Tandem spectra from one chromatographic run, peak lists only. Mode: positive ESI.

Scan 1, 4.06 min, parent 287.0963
95.0837|5849;
97.9906|3469;
103.0533|4709;
105.0686|2710;
109.1011|1570;
111.0542|1620;
114.0905|1874;
120.0796|4228;
121.0641|2228;
128.0696|9999;
129.1023|3442;
130.0078|8710;
130.0647|3950;
130.0978|1924;
132.0107|3037;
132.0802|2632;
132.1012|2279;
136.0749|1797;
148.0180|6201;
151.0838|1797;
152.0554|1975;
166.0532|3899;
166.0955|4455;
168.0750|1620;
170.0954|1772;
174.0876|1620;
181.1345|1797;
182.1160|1898;
184.0671|2632;
192.1006|1924;
197.1328|1772;
212.0621|2076;
222.0923|1570;
225.1227|1645;
269.1269|2531;
285.0750|1620

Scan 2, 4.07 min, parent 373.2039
96.0432|3869;
98.0580|651;
107.0594|1099;
108.0435|1154;
122.0264|812;
125.0165|809;
125.0700|1804;
126.0540|1885;
129.1014|691;
134.0263|1158;
137.0702|5844;
138.0735|606;
139.0856|771;
143.0391|989;
143.0802|922;
143.1175|5102;
147.0546|647;
149.0691|937;
167.0805|1121;
172.0871|1466;
185.0924|9999;
186.0957|1003;
194.0923|771;
196.0943|5214;
197.0979|783;
198.0666|742;
198.0877|970;
212.1043|687;
236.1021|1484;
240.0977|610;
243.0869|7948;
244.0901|956;
254.1135|790;
258.1065|617;
272.1240|1066;
373.2075|1238

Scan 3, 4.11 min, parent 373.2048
96.0428|2724;
98.0585|650;
102.0908|492;
107.0583|865;
108.0441|655;
111.0542|554;
122.0260|327;
125.0700|723;
126.0540|1661;
134.0265|620;
137.0705|4182;
138.0740|351;
143.0804|358;
143.1175|3579;
144.1197|354;
147.0560|490;
149.0705|745;
165.0663|490;
167.0825|582;
172.0864|1278;
185.0919|9999;
186.0959|793;
194.0912|852;
195.0760|756;
196.0937|340;
198.0673|497;
198.0869|499;
206.0932|329;
212.1039|437;
236.1047|1059;
243.0875|4277;
244.0909|395;
254.1141|485;
272.1235|811;
373.2076|1138

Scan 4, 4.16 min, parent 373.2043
96.0434|2805;
98.0588|571;
102.0892|432;
107.0590|778;
108.0433|762;
116.0700|363;
120.0804|336;
122.0954|315;
125.0699|795;
126.0535|1551;
133.0850|304;
134.0267|487;
137.0705|4902;
143.0811|325;
143.1176|2954;
147.0549|632;
149.0698|420;
157.0949|378;
165.0661|417;
167.0816|583;
185.0920|9999;
186.0961|993;
194.0926|615;
195.0763|546;
198.0869|313;
236.1026|1385;
243.0876|451;
254.1139|565;
272.1239|873;
373.2087|1400

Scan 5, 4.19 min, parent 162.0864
95.0478|2169;
96.0480|2169;
100.0205|1385;
100.9892|2350;
102.0947|1385;
103.0527|9999;
104.0584|1205;
105.0445|3071;
107.9526|1626;
108.0695|1326;
109.0499|1205;
115.9729|1385;
116.0481|3916;
117.0700|4277;
118.0407|1687;
118.0644|2289;
119.0603|2529;
119.0854|1326;
120.0803|9940;
120.1034|1566;
121.0482|2469;
121.0738|2048;
122.0822|1506;
123.0531|1506;
124.0283|1205;
130.0717|2771;
131.0681|1326;
132.0421|1205;
133.0741|1927;
134.0563|2048;
135.0906|2229;
136.0792|1506;
138.0538|1205;
148.9300|1385;
154.0544|1385;
156.9943|1326

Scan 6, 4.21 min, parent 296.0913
97.9683|1113;
100.1116|3903;
103.0532|3393;
110.9887|1452;
113.0034|1146;
115.0527|1577;
119.0727|1010;
120.0801|9999;
120.9957|1022;
121.0834|1113;
128.0491|3122;
129.0002|1658;
129.1000|1101;
130.0641|2802;
134.0949|1816;
137.9877|1169;
138.9939|3427;
139.0866|3608;
141.0217|2883;
146.0594|8525;
159.0333|2009;
163.0330|1918;
164.0699|1577;
165.1017|1452;
166.0896|1362;
175.0049|6845;
185.0007|8534;
186.0905|1022;
191.0862|1431;
192.0655|1577;
193.0157|3984;
198.0212|1725;
199.0414|1317;
216.0334|1169;
220.0885|1669;
234.0930|1396

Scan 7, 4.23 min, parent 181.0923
95.0591|826;
101.0030|623;
103.0526|539;
105.0705|302;
107.0604|1598;
108.0668|410;
115.0534|762;
119.0603|579;
120.0676|2580;
121.0749|4174;
122.0833|3042;
123.9766|331;
135.0906|9999;
136.0986|4006;
137.1040|698;
141.0216|366;
162.0904|351;
163.0869|994

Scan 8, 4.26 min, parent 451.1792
96.0431|2539;
107.0592|552;
108.0427|466;
114.0543|409;
118.0646|492;
120.0799|471;
125.0717|318;
126.0547|964;
129.1015|349;
135.0549|339;
136.0748|482;
137.0705|3933;
138.0734|352;
141.0212|456;
143.0814|417;
147.0540|1196;
149.0693|756;
165.0655|531;
166.0871|359;
167.0813|672;
177.0662|375;
185.0921|9999;
186.0943|1044;
194.0921|1870;
195.0960|373;
206.0908|404;
218.0897|901;
221.0910|479;
224.1021|401;
235.1069|558;
236.1025|4265;
237.1060|497;
254.1141|995;
272.1228|721;
290.1338|367;
451.1813|2414

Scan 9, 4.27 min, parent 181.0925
95.0150|348;
97.9674|424;
101.0025|1092;
107.0592|1350;
108.0419|313;
108.0644|431;
110.9748|452;
115.0524|1698;
117.0686|369;
119.0264|397;
119.0578|856;
120.0672|2602;
120.9902|320;
121.0752|5600;
122.0821|3034;
123.0816|404;
133.0778|334;
135.0908|9999;
136.0982|5488;
137.1030|466;
141.0221|724;
159.0113|424;
159.0306|452;
162.0891|696;
163.0858|557;
168.0656|564

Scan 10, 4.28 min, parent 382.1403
95.0844|705;
98.0569|494;
102.0350|325;
111.0554|359;
120.0799|490;
128.0726|519;
129.1017|756;
131.0480|464;
132.0797|418;
134.0266|553;
136.0757|967;
136.9731|616;
137.0685|380;
141.0215|2398;
146.0266|1166;
155.0797|418;
156.0758|380;
159.0327|2005;
162.0780|329;
167.0853|334;
170.0824|494;
178.0856|739;
179.0824|482;
185.0926|579;
192.9944|338;
196.0969|713;
219.1118|553;
237.1233|9999;
238.1293|823;
243.0897|570;
249.1226|397;
249.1568|680;
261.1026|376;
307.1147|908;
338.1524|781;
382.1429|1115

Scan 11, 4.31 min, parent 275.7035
95.0595|657;
100.1108|2001;
112.0860|2243;
114.0903|9999;
115.0946|547;
142.0858|6298;
143.0891|452;
185.1644|612;
213.1597|2749;
220.0884|547;
225.1716|1423

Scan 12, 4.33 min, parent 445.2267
96.0427|1379;
97.0638|3569;
97.0999|522;
108.0443|459;
115.0745|3540;
125.0706|911;
126.0545|892;
128.1058|490;
130.0851|500;
134.0262|876;
137.0700|2766;
140.1047|513;
141.0212|541;
147.0545|525;
149.0699|440;
156.1011|2076;
158.1181|2788;
159.1218|560;
167.0823|570;
181.0604|630;
185.0917|9999;
186.0946|1022;
194.0925|972;
195.0769|434;
215.1388|4682;
218.0925|427;
225.0857|604;
230.1394|582;
236.1032|1772;
240.0990|510;
254.1141|908;
261.1009|440;
272.1246|1028;
294.0769|468;
357.1807|623;
445.2292|3769

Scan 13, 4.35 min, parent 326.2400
105.0684|3554;
106.0384|2015;
108.0435|1963;
111.0536|2361;
114.0907|5649;
115.0196|2863;
116.0700|3025;
116.9659|3261;
120.0541|3659;
120.0800|3713;
121.0660|3794;
130.0648|5649;
130.0929|2121;
132.0798|2096;
134.0261|4138;
134.9783|3076;
136.0488|3076;
137.9219|2175;
139.0864|5541;
140.0867|2175;
141.0221|4853;
144.0805|3130;
146.0588|3740;
152.9465|9999;
160.0483|2387;
170.9145|2015;
170.9568|3369;
173.0380|2651;
178.0613|2440;
180.0750|2863;
186.9263|2254;
191.0513|2705;
207.0647|2705;
251.0534|3447;
254.0675|2015;
292.1262|2413

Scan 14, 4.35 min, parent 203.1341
95.0805|795;
96.9568|629;
102.0911|1959;
103.0523|3161;
103.0726|647;
107.0466|591;
111.0925|721;
113.9384|610;
115.0538|887;
117.0552|1349;
118.0636|721;
120.0804|9999;
124.0390|629;
124.9657|665;
127.0532|998;
128.0607|610;
130.0219|850;
131.0669|610;
132.0830|832;
134.9551|776;
137.1029|610;
143.0709|739;
143.0865|573;
145.0399|924;
152.0587|1164;
155.0583|1276;
161.0626|684;
162.0888|591;
170.0916|647;
176.9885|573;
177.0652|1072;
186.0904|998;
187.0834|758;
189.0748|1220;
191.0856|1035;
192.0942|1238

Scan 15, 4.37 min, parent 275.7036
95.0591|788;
100.1108|4311;
112.0858|2232;
114.0903|9999;
115.0937|659;
142.0856|6923;
143.0884|875;
185.1641|727;
213.1595|2871;
214.1635|453;
220.0871|351;
225.1705|1454;
275.7057|369

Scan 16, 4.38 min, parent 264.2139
114.0904|9999;
115.0936|471;
132.1010|419;
142.0855|5322;
143.0895|479;
149.0713|411;
150.0577|329;
150.1289|1394;
177.0660|497;
185.1651|1610;
196.1322|399;
202.1907|1470;
213.1595|2964;
214.1617|484;
217.0757|397;
220.0898|413;
245.1267|517;
262.0971|3081

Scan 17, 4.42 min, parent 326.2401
95.0231|3152;
96.0426|1387;
99.0538|1366;
105.0690|1533;
106.0270|1765;
107.0486|1576;
114.0901|2037;
116.9661|1786;
118.0634|4790;
120.0801|3635;
122.0605|1428;
123.0526|1366;
125.0260|1449;
128.0690|1387;
128.1062|5712;
129.1019|1366;
130.0655|2206;
132.0782|3320;
134.0275|1786;
134.9781|1891;
136.0382|1954;
139.0490|1302;
141.0661|1344;
146.0587|4538;
147.0906|1387;
152.0872|1366;
152.9457|9999;
156.0991|1407;
166.0935|1366;
171.0925|1344;
175.1070|1471;
188.0713|5859;
205.0981|1344;
207.0620|1911;
223.1111|1344;
251.0536|3613

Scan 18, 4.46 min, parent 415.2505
120.0798|9999;
121.0824|643;
130.0844|300;
133.0853|553;
147.1119|414;
149.0226|371;
162.0912|2228;
166.0862|3745;
167.0891|330;
190.0850|306;
197.0920|531;
208.0966|1187

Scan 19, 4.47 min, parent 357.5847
104.0512|4060;
114.0900|2491;
116.0702|6929;
120.0793|2763;
121.0649|5357;
129.1020|9999;
170.0611|2355;
170.1558|2355;
174.0579|4232;
178.0868|4198;
179.0826|2559;
197.0927|4470;
205.1001|3345;
213.1249|4470;
215.1425|2935;
217.1318|2901;
219.1313|4608;
220.0881|4848;
221.0919|3139;
235.1129|4129;
245.1278|6108;
250.1210|4505;
255.1710|2935;
257.1963|2697;
268.1310|8872;
281.1158|5018;
282.1162|3139;
287.1450|2935;
345.9088|5664;
346.2485|3276;
351.9173|8739;
352.2495|3652;
354.1494|2798;
355.1365|3787;
355.1957|2525;
356.0767|4301

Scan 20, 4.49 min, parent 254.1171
110.0584|2195;
121.0643|468;
122.0585|361;
139.0857|9999;
140.0894|763;
165.0656|1034

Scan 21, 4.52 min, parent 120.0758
95.0479|1236;
102.0458|626;
103.0531|9999;
104.0577|1428;
105.0439|3227;
117.0554|353;
118.0647|626

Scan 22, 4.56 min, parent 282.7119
100.1106|1101;
112.0858|316;
114.0904|1720;
120.0798|9999;
121.0830|751;
128.1060|961;
142.0856|1044;
156.1015|675;
162.0911|3393;
166.0859|5673;
167.0891|387;
190.0857|418;
192.0933|614;
203.0856|359;
205.1010|390;
208.0966|1503;
220.0882|1739;
221.0918|356;
227.1772|391;
244.2130|442

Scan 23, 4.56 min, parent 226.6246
97.9901|3676;
100.0750|1194;
103.0523|1442;
105.0677|1127;
107.0477|1863;
109.9897|1022;
110.9996|1099;
112.0864|2015;
119.0864|1117;
120.0799|6083;
122.0591|3762;
123.0444|1050;
130.0846|2998;
132.1014|3620;
133.0647|1155;
139.0858|1930;
140.0708|1279;
145.0633|993;
145.1009|1003;
149.0587|1346;
158.0814|3991;
159.0786|859;
160.0487|850;
166.0866|1385;
173.0964|1346;
175.0432|1213;
181.1043|1041;
182.0931|1194;
183.0800|945;
198.1362|1824;
200.1034|3781;
201.0915|9999;
202.0531|3964;
202.0961|2712;
217.1287|2168;
218.1169|3752

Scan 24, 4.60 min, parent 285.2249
100.0745|338;
100.1109|313;
114.0904|9999;
115.0935|667;
120.0799|4709;
121.0833|420;
128.1066|309;
131.1287|526;
141.1131|837;
142.0856|6415;
143.0891|467;
162.0913|1716;
166.0864|2737;
185.1648|1577;
208.0970|866;
213.1597|2402;
214.1629|308;
227.1861|1218;
244.2131|5800;
245.2159|734

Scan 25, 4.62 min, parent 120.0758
95.0490|629;
101.9464|525;
102.0441|769;
103.0534|9999;
104.0562|944;
105.0429|3286;
118.0615|559

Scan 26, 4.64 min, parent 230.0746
97.9674|3220;
99.0898|2453;
100.0745|2423;
100.9293|1565;
103.0527|9999;
104.0557|1503;
105.0319|3191;
109.0727|1871;
110.0627|1595;
112.0865|2270;
114.0915|1748;
115.0528|5952;
117.0552|1595;
117.0682|1778;
119.0495|1932;
120.0798|2055;
125.0690|3557;
128.0690|4079;
130.0760|2668;
131.0480|5307;
131.0663|1626;
133.0654|2484;
134.0702|2700;
135.0414|2208;
141.0690|1841;
145.0657|2178;
145.9278|1993;
149.0589|1932;
155.0589|3191;
158.0813|3037;
159.0442|9848;
160.0519|2484;
177.0519|1565;
181.0995|1717;
200.1011|1963;
201.0903|6347

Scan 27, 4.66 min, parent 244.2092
95.0846|2182;
97.9663|1243;
97.9914|1933;
100.1109|2844;
103.0525|3701;
105.0683|3535;
106.0637|1905;
107.0510|1658;
107.9812|1299;
108.0418|1243;
112.0377|1629;
112.0747|1961;
117.0334|1409;
117.0689|1463;
120.0791|9999;
121.0825|1326;
123.0028|2375;
124.0547|1243;
128.0621|1741;
129.0663|1380;
130.0657|3535;
131.0479|2237;
139.0855|3149;
153.8950|1575;
154.0735|3618;
154.0885|1299;
159.0432|1603;
162.9741|1463;
166.9956|1658;
173.1049|1437;
175.0384|1795;
178.0669|1463;
185.0621|1354;
189.1039|1629;
200.1021|2209;
203.0870|1243

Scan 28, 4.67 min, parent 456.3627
96.0451|1787;
107.0621|1368;
114.0913|3271;
118.0477|1484;
120.0799|3457;
121.0662|1600;
126.0555|3342;
128.1060|1926;
129.0692|3154;
129.0997|1507;
130.0649|2088;
133.0843|7446;
134.0263|9394;
136.0735|1484;
137.0691|6010;
142.0859|2575;
147.0551|2390;
149.0705|1391;
160.0766|1926;
165.0669|1322;
170.0590|2019;
185.0918|9999;
194.0957|1368;
199.1809|1438;
202.0853|2390;
205.0959|1694;
227.1740|1299;
236.1026|2251;
244.0826|1926;
244.1088|1322;
290.0852|3481;
323.0986|1391;
340.2618|1531;
453.1666|2597;
454.2503|1507;
456.3627|1880

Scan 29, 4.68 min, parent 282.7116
95.0590|615;
100.1110|1365;
112.0859|2201;
114.0904|9999;
115.0932|646;
128.1065|1230;
142.0856|7006;
143.0890|427;
156.1018|980;
185.1648|874;
192.0931|908;
203.0852|360;
205.1006|464;
213.1598|2279;
220.0884|2820;
221.0916|517;
225.1708|599;
227.1779|773;
235.1118|375;
239.1861|987;
244.2133|1787

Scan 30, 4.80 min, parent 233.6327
95.0836|959;
100.0738|1221;
103.0533|1478;
110.0705|2499;
112.0848|2483;
122.0591|2915;
123.0435|950;
130.0855|1090;
131.0482|2590;
133.0639|1055;
137.0234|2527;
139.0858|3152;
140.0701|1650;
142.0961|879;
145.0645|1788;
148.0759|962;
149.0595|2055;
158.0810|6801;
159.0442|9999;
159.0837|1029;
160.0484|1048;
162.0549|854;
172.1074|1549;
173.0594|1565;
176.0712|1074;
177.0555|838;
181.1084|2649;
182.0920|1673;
190.0870|1240;
192.0649|1262;
197.0965|1288;
198.1345|1587;
199.1186|1551;
200.1023|5937;
215.1067|8105;
217.1297|3662

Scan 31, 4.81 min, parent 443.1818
122.0590|540;
130.0856|395;
140.0700|356;
149.0592|1644;
158.0815|3047;
159.0441|913;
159.0810|787;
175.0749|450;
177.0547|1234;
185.0599|1206;
202.0863|9267;
203.0704|3691;
204.0738|658;
220.0969|2568;
233.0637|413;
250.0885|468;
251.0746|662;
268.1001|3745;
269.1040|719;
286.1109|9999;
287.1143|1256;
288.1104|475;
425.1754|332;
443.1849|2394

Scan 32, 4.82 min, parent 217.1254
95.0594|1488;
95.0840|1639;
98.0220|446;
100.0741|388;
102.0521|1157;
105.0695|3278;
109.0385|427;
109.0626|626;
110.0699|9999;
111.0543|398;
118.0624|483;
120.0605|512;
122.0712|398;
129.0101|436;
129.0729|398;
132.0545|417;
132.0789|644;
132.9419|417;
133.9903|787;
134.0682|531;
134.9557|1289;
135.0541|493;
136.0511|588;
138.0407|398;
139.0845|464;
144.0805|446;
146.0593|398;
147.9852|464;
156.0764|578;
164.0827|806;
189.0735|1023;
190.0766|1157;
191.0861|2617;
192.0902|1669;
200.1038|483;
208.0719|531

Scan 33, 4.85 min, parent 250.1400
95.0590|579;
95.0851|1255;
96.0790|518;
103.0529|752;
107.0839|1057;
109.0376|427;
109.1009|1463;
110.0701|6591;
111.0535|630;
111.0751|655;
115.0533|3557;
117.0568|1931;
118.0642|5644;
119.0669|970;
120.0798|691;
128.1064|564;
128.1433|1021;
130.0647|6664;
131.0688|620;
132.0801|7167;
133.0825|635;
134.0701|681;
135.0546|706;
142.0639|2444;
143.0708|2018;
144.0800|2729;
146.0592|6279;
147.0616|651;
149.0597|452;
159.0916|9999;
160.0945|1088;
170.0604|3999;
171.0628|955;
188.0704|5292;
189.0740|737;
201.0990|894

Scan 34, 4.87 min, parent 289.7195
95.0590|566;
100.0742|439;
100.1108|9999;
101.1149|470;
110.0698|533;
112.0857|1362;
114.0906|3391;
128.1061|6845;
129.1072|512;
131.1280|350;
141.1125|477;
142.0857|2170;
156.1015|3957;
157.1052|431;
170.0956|320;
185.1646|964;
199.1806|407;
213.1602|825;
227.1771|2272;
228.1779|317;
239.1874|580;
244.2128|3838;
245.2169|514

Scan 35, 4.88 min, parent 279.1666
95.0585|509;
95.0842|1286;
96.0441|423;
97.0999|384;
100.1107|4609;
101.1139|360;
103.0533|354;
105.0328|453;
109.1000|453;
110.0703|2710;
114.0900|768;
115.0525|784;
120.0803|1052;
121.0752|691;
128.0688|428;
128.1065|1742;
129.1023|963;
130.0647|391;
135.0534|412;
142.0875|386;
149.0710|530;
155.0582|435;
156.0770|372;
177.0660|1958;
190.0773|760;
191.0856|6020;
192.0929|8119;
193.0968|1200;
202.0778|1577;
203.0854|2304;
204.0916|1061;
205.0995|1354;
219.0804|584;
220.0881|9999;
221.0918|1474;
235.1114|579

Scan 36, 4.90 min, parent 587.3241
99.0427|1407;
100.1105|359;
111.0424|1367;
125.0585|339;
129.0532|403;
133.0853|4450;
134.0898|327;
151.0950|355;
155.0697|929;
177.1129|957;
199.1796|323;
213.1241|327;
213.1607|339;
227.1756|419;
243.1225|351;
244.2136|407;
305.1599|419;
340.2584|438;
349.1864|359;
583.4651|614;
584.4687|626;
585.2886|9999

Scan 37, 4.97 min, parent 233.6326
100.0745|1623;
103.0530|1171;
107.0478|1143;
112.0854|2171;
122.0591|3383;
130.0851|986;
131.0486|1959;
133.0639|2475;
135.0432|1172;
139.0860|3938;
140.0701|1981;
142.0964|1097;
145.0642|1924;
147.0436|1133;
147.0800|1517;
149.0590|1979;
157.0970|952;
158.0809|7939;
159.0442|6699;
159.0821|1223;
160.0505|1449;
161.0594|980;
172.1082|1601;
173.0596|2398;
176.0710|1196;
181.1084|3020;
182.0721|1007;
182.0924|1821;
187.1113|923;
197.0958|2859;
198.1347|2551;
199.1193|1438;
200.1028|7187;
215.1063|9999;
216.1103|1538;
217.1292|4055

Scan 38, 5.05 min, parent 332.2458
95.0592|716;
112.0859|3669;
114.0903|8739;
115.0934|517;
142.0856|9999;
143.0888|792;
150.1290|563;
185.1643|1592;
189.0400|559;
196.1329|1437;
213.1596|3059;
214.1626|349;
220.1674|1354;
225.1710|2176;
226.1736|409;
227.1754|780;
255.1700|687;
276.7094|512;
326.2437|4235;
327.2476|762;
332.2491|388

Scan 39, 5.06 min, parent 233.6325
100.0744|1037;
103.0531|2098;
112.0853|1870;
122.0593|2376;
123.0432|602;
130.0851|705;
131.0482|2097;
133.0639|1377;
139.0858|2724;
140.0701|1575;
142.0966|684;
145.0643|1171;
147.0435|929;
148.0750|566;
149.0590|2405;
151.0380|577;
154.0970|671;
157.0969|681;
158.0811|5244;
159.0441|9999;
160.0486|1106;
172.1082|1210;
173.0597|1695;
175.1078|620;
176.0705|1068;
177.0547|745;
181.1084|2026;
182.0922|1488;
190.0863|859;
197.0958|967;
198.1348|1620;
199.1193|1111;
200.1029|6103;
215.1064|7358;
216.1102|1140;
217.1292|3371

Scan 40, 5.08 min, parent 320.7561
100.0745|496;
114.0904|8075;
115.0943|630;
142.0857|7914;
143.0891|835;
150.1291|5742;
164.1265|545;
185.1648|4621;
186.1675|462;
196.1330|5014;
197.1359|637;
202.1912|7236;
203.1941|1161;
213.1597|6474;
214.1632|785;
220.1675|9999;
221.1703|431;
227.1750|937;
245.1858|559;
255.1705|529;
276.7096|3371;
277.2114|1371;
277.7124|305;
318.1643|1000

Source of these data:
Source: Photorhabdus or Xenorhabdus
Mass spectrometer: impact
Preparation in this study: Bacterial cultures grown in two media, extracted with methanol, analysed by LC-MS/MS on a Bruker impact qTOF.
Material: bacterial culture extract
Method: Bruker impact qTOF LC-MS/MS
Extract: methanol
Study: PhotoXeno Thai screen
Keywords: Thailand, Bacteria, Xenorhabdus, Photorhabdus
